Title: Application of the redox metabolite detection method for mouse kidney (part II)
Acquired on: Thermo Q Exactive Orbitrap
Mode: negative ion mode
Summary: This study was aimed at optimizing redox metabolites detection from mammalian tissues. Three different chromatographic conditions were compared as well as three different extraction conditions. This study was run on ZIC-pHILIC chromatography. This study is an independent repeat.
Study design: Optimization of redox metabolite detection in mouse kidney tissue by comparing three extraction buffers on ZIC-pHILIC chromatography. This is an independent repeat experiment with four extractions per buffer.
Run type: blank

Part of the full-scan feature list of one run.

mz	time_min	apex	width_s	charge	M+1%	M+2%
166.054	8.05	5.5e5	93	-	-	-
94.981	8.07	7.4e6	10	-	-	-
135.030	8.07	9.2e4	46	-	-	-
125.900	8.07	7.5e4	9	-	-	-
240.871	8.07	6.7e4	6	-	-	-
154.947	8.15	4.2e5	42	-	-	-
94.981	8.17	7.2e6	7	-	-	-
143.108	8.22	5.6e5	7	-	-	-
100.986	8.27	9.7e5	6	-	-	-
154.947	8.30	4.3e5	9	-	-	-
91.022	8.32	6.4e5	34	-	-	-
94.993	8.32	7.6e4	66	-	-	-
90.971	8.37	4.4e5	49	-	-	-
100.986	8.40	1.0e6	7	-	-	-
94.981	8.55	7.2e6	6	-	-	-
90.971	8.55	4.9e5	13	-	-	-
95.980	8.55	4.1e5	30	-	-	-
122.968	8.57	4.7e5	25	-	-	-
297.153	8.60	1.5e5	3	1	14	-
94.977	8.62	6.3e4	6	-	-	-
154.947	8.65	5.4e5	25	-	-	-
143.108	8.67	6.0e5	9	-	-	-
91.022	8.70	6.5e5	16	-	-	-
358.881	8.72	6.3e4	33	-	-	-
90.971	8.77	5.4e5	10	-	-	-
94.993	8.77	8.2e4	18	-	-	-
145.051	8.77	7.3e4	147	-	-	-
420.855	8.77	6.7e4	25	-	-	-
96.977	8.80	3.1e5	24	-	-	-
135.971	8.85	4.6e5	7	-	-	-
100.986	8.87	9.9e5	6	-	-	-
96.977	8.90	2.7e5	10	-	-	-
143.108	8.92	5.9e5	7	-	-	-
94.981	8.95	7.4e6	10	-	-	-
94.981	9.02	7.6e6	9	-	-	-
325.185	9.02	6.4e5	3	1	14	2
90.971	9.02	6.0e5	12	-	-	-
122.968	9.02	5.7e5	7	-	-	-
311.169	9.02	5.4e5	3	1	21	3
265.148	9.02	5.1e5	3	1	11	3
339.200	9.02	3.4e5	3	1	20	-
297.153	9.02	1.8e5	3	1	27	-
191.020	9.02	1.1e5	244	-	-	-
309.174	9.02	6.5e4	3	-	-	-
292.192	9.02	6.5e4	6	-	-	-
240.871	9.02	6.4e4	15	-	-	-
100.986	9.07	1.0e6	4	-	-	-
121.029	9.07	4.3e5	124	-	-	-
156.955	9.12	8.2e4	121	-	-	-
194.940	9.15	1.3e5	266	-	-	-
100.986	9.20	2.6e6	6	-	-	-
135.971	9.20	1.0e6	10	-	-	-
122.968	9.20	9.9e5	13	-	-	-
90.971	9.20	8.2e5	7	-	-	-
228.932	9.20	8.2e5	270	1	2	-
140.978	9.20	5.1e5	255	-	-	-
334.896	9.20	3.5e5	3	-	-	-
294.904	9.20	3.0e5	57	-	-	-
400.868	9.20	2.2e5	3	-	-	-
244.906	9.20	2.0e5	322	-	-	-
138.942	9.20	1.7e5	149	-	-	-
74.994	9.20	1.6e5	15	-	-	-
166.957	9.20	1.5e5	13	-	-	-
310.878	9.20	1.5e5	21	-	-	-
350.870	9.20	1.2e5	3	-	-	-
416.842	9.20	1.1e5	4	-	-	-
268.924	9.20	9.8e4	7	-	-	-
312.914	9.20	9.6e4	69	-	-	-
72.970	9.20	7.1e4	30	-	-	-
440.860	9.20	6.9e4	4	-	-	-
238.128	9.20	6.3e4	6	-	-	-
94.981	9.22	8.0e6	6	-	-	-
129.019	9.22	2.0e5	363	-	-	-
336.899	9.22	1.1e5	78	1	22	23
154.947	9.25	6.4e5	64	-	-	-
143.108	9.25	6.3e5	9	-	-	-
95.980	9.30	4.4e5	76	-	-	-
260.929	9.32	6.5e4	19	-	-	-
76.970	9.35	5.4e5	12	-	-	-
143.108	9.37	6.1e5	7	-	-	-
90.971	9.37	5.7e5	10	-	-	-
140.966	9.37	1.2e5	63	-	-	-
100.986	9.40	1.0e6	6	-	-	-
96.977	9.40	2.7e5	13	-	-	-
169.087	9.40	6.4e4	21	-	-	-
94.993	9.42	7.4e4	36	-	-	-
90.971	9.45	6.2e5	9	-	-	-
122.968	9.45	4.9e5	16	-	-	-
286.922	9.50	5.9e4	4	-	-	-
143.108	9.52	6.1e5	13	-	-	-
135.971	9.55	4.8e5	39	-	-	-
116.929	9.55	2.7e5	6	-	-	-
194.906	9.55	2.6e5	6	-	-	-
96.977	9.55	2.4e5	6	-	-	-
94.981	9.57	7.3e6	9	-	-	-
84.009	9.57	5.7e5	48	-	-	-
131.035	9.57	7.6e4	42	-	-	-
94.981	9.67	7.0e6	7	-	-	-
91.022	9.67	6.2e5	15	-	-	-
96.977	9.67	2.8e5	15	-	-	-
90.971	9.74	6.7e5	13	-	-	-
239.060	9.77	7.0e4	48	-	-	-
90.971	9.84	6.1e5	6	-	-	-
257.925	9.84	7.8e4	9	-	-	-
84.009	9.87	5.7e5	16	-	-	-
156.943	9.87	5.6e5	114	-	-	-
122.968	9.87	5.3e5	25	-	-	-
74.994	9.89	1.4e5	236	-	-	-
154.947	9.94	5.8e5	16	-	-	-
344.853	9.94	7.6e4	68	-	-	-
94.981	9.99	7.3e6	14	-	-	-
91.022	9.99	6.2e5	26	-	-	-
328.879	9.99	2.3e5	440	-	-	-
143.108	10.03	5.8e5	28	-	-	-
96.977	10.03	2.6e5	8	-	-	-
134.973	10.03	1.1e5	182	-	-	-
155.947	10.03	8.2e4	203	-	-	-
112.986	10.03	6.6e4	110	-	-	-
147.030	10.14	1.3e5	196	-	-	-
90.971	10.18	7.0e5	31	-	-	-
96.977	10.18	2.7e5	11	-	-	-
122.968	10.21	5.6e5	33	-	-	-
154.947	10.29	6.1e5	13	-	-	-
76.970	10.29	5.1e5	49	-	-	-
156.955	10.32	1.0e5	150	-	-	-
280.904	10.32	8.0e4	135	-	-	-
94.981	10.36	7.0e6	15	-	-	-
100.986	10.36	9.2e5	22	-	-	-
91.022	10.36	6.7e5	54	-	-	-
157.123	10.36	6.6e5	127	-	-	-
96.977	10.36	2.7e5	11	-	-	-
75.009	10.36	1.1e5	412	-	-	-
175.025	10.36	7.2e4	57	-	-	-
145.014	10.36	6.1e4	265	-	-	-
143.108	10.39	6.0e5	30	-	-	-
232.925	10.43	6.5e5	301	-	-	-
95.980	10.43	4.0e5	55	-	-	-
310.902	10.47	1.9e5	109	-	-	-
292.891	10.47	1.1e5	111	-	-	-
173.957	10.50	4.9e5	385	1	17	-
154.947	10.54	7.0e5	35	-	-	-
174.955	10.54	3.1e5	336	-	-	-
96.977	10.54	2.9e5	9	-	-	-
90.971	10.58	7.3e5	11	-	-	-
133.014	10.58	6.3e4	24	-	-	-
94.993	10.65	1.1e5	55	-	-	-
172.958	10.76	4.5e6	397	-	-	-
84.009	10.76	7.2e5	17	-	-	-
96.970	10.76	1.2e5	94	-	-	-
90.971	10.79	6.6e5	9	-	-	-
233.924	10.79	1.1e5	106	-	-	-
362.855	10.83	6.6e4	9	-	-	-
94.981	10.87	6.8e6	13	-	-	-
76.970	10.87	5.1e5	13	-	-	-
96.977	10.90	2.5e5	11	-	-	-
96.985	10.90	7.6e4	79	-	-	-
143.108	10.97	5.8e5	17	-	-	-
90.971	11.01	6.6e5	9	-	-	-
116.960	11.01	1.5e5	65	-	-	-
188.954	11.01	6.8e4	229	-	-	-
94.981	11.16	6.5e6	20	-	-	-
96.977	11.16	2.6e5	20	-	-	-
294.135	11.16	8.8e4	4	-	-	-
122.968	11.19	5.5e5	98	-	-	-
121.029	11.19	4.2e5	57	-	-	-
134.973	11.19	1.0e5	203	-	-	-
169.087	11.19	5.9e4	7	-	-	-
288.887	11.27	8.3e4	42	-	-	-
96.970	11.34	1.1e5	46	-	-	-
90.971	11.37	6.7e5	9	-	-	-
76.970	11.37	4.7e5	26	-	-	-
100.986	11.41	9.2e5	7	-	-	-
115.076	11.41	3.9e5	217	-	-	-
96.977	11.41	2.3e5	28	-	-	-
150.938	11.41	6.0e4	81	-	-	-
200.986	11.48	8.6e4	68	-	-	-
84.009	11.59	7.0e5	24	-	-	-
88.988	11.59	6.1e4	39	-	-	-
91.022	11.63	6.4e5	26	-	-	-
76.970	11.63	4.7e5	50	-	-	-
234.922	11.63	7.0e4	32	-	-	-
143.108	11.66	5.7e5	11	-	-	-
71.014	11.66	6.3e4	131	-	-	-
100.986	11.77	8.8e5	13	-	-	-
224.906	11.81	1.0e5	20	-	-	-
94.981	11.85	5.8e6	13	-	-	-
84.009	11.85	7.3e5	9	-	-	-
96.960	11.88	3.0e5	20	-	-	-
118.942	11.88	1.7e5	22	-	-	-
158.935	11.88	1.2e5	22	-	-	-
250.145	11.88	5.9e4	20	-	-	-
264.899	11.92	5.8e4	17	-	-	-
100.986	11.99	9.1e5	15	-	-	-
90.971	11.99	6.2e5	9	-	-	-
96.977	11.99	2.1e5	24	-	-	-
121.029	12.03	4.2e5	179	-	-	-
143.108	12.10	5.9e5	37	-	-	-
223.028	12.10	6.0e4	9	-	-	-
90.971	12.14	6.6e5	20	-	-	-
288.887	12.21	8.1e4	57	-	-	-
